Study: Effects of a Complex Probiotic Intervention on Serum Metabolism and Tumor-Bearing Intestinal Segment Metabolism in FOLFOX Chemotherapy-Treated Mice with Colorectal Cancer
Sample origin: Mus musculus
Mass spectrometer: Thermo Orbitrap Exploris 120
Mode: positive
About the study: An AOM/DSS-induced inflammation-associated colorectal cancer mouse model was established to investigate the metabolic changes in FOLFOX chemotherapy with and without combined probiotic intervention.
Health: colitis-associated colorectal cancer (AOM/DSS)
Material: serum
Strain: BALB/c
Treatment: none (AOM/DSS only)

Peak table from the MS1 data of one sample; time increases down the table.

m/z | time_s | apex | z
276.975 | 142 | 1.2e5 | -
224.128 | 142 | 6.2e4 | -
197.128 | 142 | 6.2e4 | -
108.056 | 143 | 2.6e6 | -
130.098 | 143 | 9.5e5 | -
260.053 | 143 | 3.9e5 | -
448.210 | 143 | 2.9e5 | -
112.087 | 143 | 2.0e5 | -
174.112 | 143 | 1.1e5 | -
156.102 | 143 | 8.8e4 | -
263.139 | 143 | 7.6e4 | -
111.050 | 143 | 7.4e4 | -
167.118 | 143 | 7.4e4 | -
376.142 | 143 | 6.9e4 | -
196.095 | 143 | 6.7e4 | -
139.098 | 143 | 6.3e4 | -
248.103 | 143 | 1.9e5 | -
664.346 | 143 | 1.2e5 | -
270.113 | 143 | 7.5e4 | -
332.243 | 144 | 2.7e5 | -
182.027 | 144 | 1.8e5 | -
111.059 | 144 | 1.2e5 | -
104.992 | 144 | 1.2e5 | -
111.051 | 144 | 8.2e4 | -
139.915 | 144 | 7.1e4 | -
154.061 | 144 | 6.6e4 | -
244.079 | 145 | 6.0e5 | 1
204.086 | 145 | 2.6e5 | -
245.099 | 145 | 1.9e5 | -
366.227 | 145 | 1.7e5 | -
146.060 | 145 | 1.6e5 | -
789.612 | 145 | 1.5e5 | -
176.147 | 145 | 1.3e5 | -
161.071 | 145 | 1.2e5 | -
222.097 | 145 | 1.0e5 | -
223.118 | 145 | 9.6e4 | -
225.207 | 145 | 6.9e4 | -
175.087 | 145 | 2.9e6 | 1
192.113 | 145 | 2.7e6 | 1
172.063 | 145 | 1.5e6 | -
191.095 | 145 | 4.9e5 | -
155.060 | 145 | 3.9e5 | -
174.068 | 145 | 2.2e5 | -
156.068 | 145 | 1.3e5 | -
268.152 | 145 | 1.2e5 | -
171.055 | 145 | 9.9e4 | -
187.097 | 145 | 9.6e4 | -
85.029 | 145 | 9.0e4 | -
374.254 | 146 | 1.5e6 | 1
345.135 | 146 | 3.3e5 | 1
326.146 | 146 | 2.1e5 | -
330.227 | 146 | 1.8e5 | -
100.112 | 146 | 1.7e5 | -
158.154 | 146 | 1.6e5 | -
144.113 | 146 | 1.5e5 | -
388.215 | 146 | 1.1e5 | -
356.243 | 146 | 9.8e4 | -
224.113 | 146 | 7.2e4 | -
327.078 | 146 | 6.5e4 | -
319.165 | 147 | 1.2e6 | -
83.060 | 147 | 8.2e5 | -
146.118 | 147 | 7.3e5 | -
184.073 | 147 | 4.8e5 | -
259.069 | 147 | 2.6e5 | 1
238.093 | 147 | 2.0e5 | -
263.175 | 147 | 1.7e5 | -
288.253 | 147 | 1.6e5 | -
160.097 | 147 | 1.5e5 | -
362.161 | 147 | 1.1e5 | -
94.065 | 147 | 7.3e4 | -
141.139 | 147 | 7.2e4 | -
495.296 | 147 | 7.0e4 | -
144.138 | 147 | 6.5e4 | -
169.097 | 147 | 6.2e4 | -
347.150 | 148 | 2.8e6 | 1
603.293 | 148 | 2.6e6 | 1
638.330 | 148 | 2.4e6 | -
643.286 | 148 | 1.5e6 | -
263.103 | 148 | 2.5e5 | -
645.302 | 148 | 2.4e5 | -
151.087 | 148 | 2.0e5 | -
118.123 | 148 | 1.5e5 | -
386.199 | 148 | 1.4e5 | -
185.092 | 148 | 1.4e5 | -
477.275 | 148 | 9.7e4 | -
276.049 | 148 | 9.5e4 | -
155.129 | 148 | 9.0e4 | -
133.043 | 148 | 8.1e4 | -
216.077 | 148 | 8.0e4 | -
199.108 | 148 | 7.4e4 | -
206.093 | 148 | 7.1e4 | -
214.004 | 148 | 7.0e4 | -
217.107 | 148 | 6.7e4 | -
304.212 | 148 | 3.1e6 | -
266.139 | 148 | 1.1e6 | 1
90.091 | 148 | 4.9e5 | -
301.212 | 148 | 4.2e5 | -
166.086 | 148 | 3.2e5 | -
204.123 | 148 | 2.9e5 | -
363.291 | 148 | 2.8e5 | -
191.082 | 148 | 2.2e5 | -
378.103 | 148 | 7.1e4 | -
364.177 | 148 | 6.7e4 | -
351.084 | 148 | 6.6e4 | -
328.212 | 148 | 6.6e4 | -
110.071 | 149 | 6.6e5 | 1
372.238 | 149 | 4.5e5 | -
152.079 | 149 | 3.1e5 | -
144.102 | 149 | 1.9e5 | -
170.129 | 149 | 1.4e5 | -
187.048 | 149 | 1.4e5 | -
164.074 | 149 | 7.7e4 | -
116.107 | 149 | 7.0e4 | -
337.274 | 150 | 1.2e6 | -
114.091 | 150 | 2.8e5 | -
431.097 | 150 | 2.0e5 | -
120.102 | 150 | 9.7e4 | -
111.060 | 150 | 8.3e4 | -
146.081 | 150 | 8.3e4 | -
169.037 | 150 | 7.3e4 | -
203.022 | 150 | 6.5e4 | -
144.982 | 151 | 2.4e5 | -
146.980 | 151 | 1.0e5 | -
629.307 | 151 | 2.3e5 | -
343.155 | 151 | 2.3e5 | -
300.181 | 151 | 2.0e5 | -
116.986 | 151 | 8.3e4 | -
103.087 | 151 | 7.5e4 | -
570.283 | 151 | 7.4e4 | -
227.086 | 152 | 2.9e6 | 1
243.060 | 152 | 2.3e6 | 1
191.085 | 152 | 1.6e6 | 1
627.293 | 152 | 1.3e6 | -
645.302 | 152 | 7.8e5 | -
302.196 | 152 | 7.1e5 | 1
129.066 | 152 | 5.8e5 | -
662.330 | 152 | 5.4e5 | -
89.071 | 152 | 3.0e5 | -
104.071 | 152 | 2.9e5 | -
384.184 | 152 | 2.3e5 | -
246.134 | 152 | 2.0e5 | -
142.086 | 152 | 1.3e5 | -
139.061 | 152 | 1.2e5 | -
130.050 | 152 | 1.1e5 | -
82.053 | 152 | 1.0e5 | -
232.118 | 152 | 8.4e4 | -
198.124 | 152 | 8.0e4 | -
349.166 | 152 | 7.7e4 | -
344.139 | 152 | 7.4e4 | -
547.286 | 152 | 6.9e4 | -
659.258 | 153 | 2.8e6 | 1
361.274 | 153 | 2.6e6 | 1
70.065 | 153 | 2.3e6 | 1
563.336 | 153 | 1.6e6 | -
220.108 | 153 | 1.6e6 | 1
113.071 | 153 | 1.4e6 | 1
89.035 | 153 | 1.2e6 | -
585.283 | 153 | 9.3e5 | -
244.154 | 153 | 7.5e5 | 1
681.242 | 153 | 6.1e5 | -
665.268 | 153 | 5.4e5 | -
256.097 | 153 | 4.4e5 | 1
122.081 | 153 | 4.3e5 | -
98.071 | 153 | 4.0e5 | -
203.082 | 153 | 3.7e5 | -
165.066 | 153 | 3.5e5 | -
163.050 | 153 | 3.1e5 | -
594.341 | 153 | 2.5e5 | -
118.086 | 153 | 2.5e5 | -
335.074 | 153 | 2.4e5 | -
193.097 | 153 | 2.2e5 | -
430.265 | 153 | 2.0e5 | -
218.092 | 153 | 1.9e5 | -
136.062 | 153 | 1.9e5 | -
237.098 | 153 | 1.8e5 | -
74.060 | 153 | 1.6e5 | -
216.123 | 153 | 1.5e5 | -
359.124 | 153 | 1.3e5 | -
337.142 | 153 | 1.3e5 | -
813.684 | 153 | 1.1e5 | -
205.061 | 153 | 1.1e5 | -
105.066 | 153 | 1.0e5 | -
141.077 | 153 | 9.6e4 | -
402.098 | 153 | 9.4e4 | -
124.051 | 153 | 9.1e4 | -
268.129 | 153 | 9.1e4 | -
183.113 | 153 | 8.9e4 | -
198.113 | 153 | 8.1e4 | -
203.093 | 153 | 8.0e4 | -
478.198 | 153 | 7.7e4 | -
106.086 | 153 | 7.4e4 | -
276.196 | 153 | 7.3e4 | -
127.050 | 153 | 7.0e4 | -
506.278 | 153 | 6.9e4 | -
141.102 | 153 | 6.8e4 | -
207.076 | 153 | 6.4e4 | -
162.076 | 153 | 6.2e4 | -
211.108 | 153 | 6.2e4 | -
583.325 | 153 | 2.3e6 | 1
601.335 | 153 | 1.5e6 | -
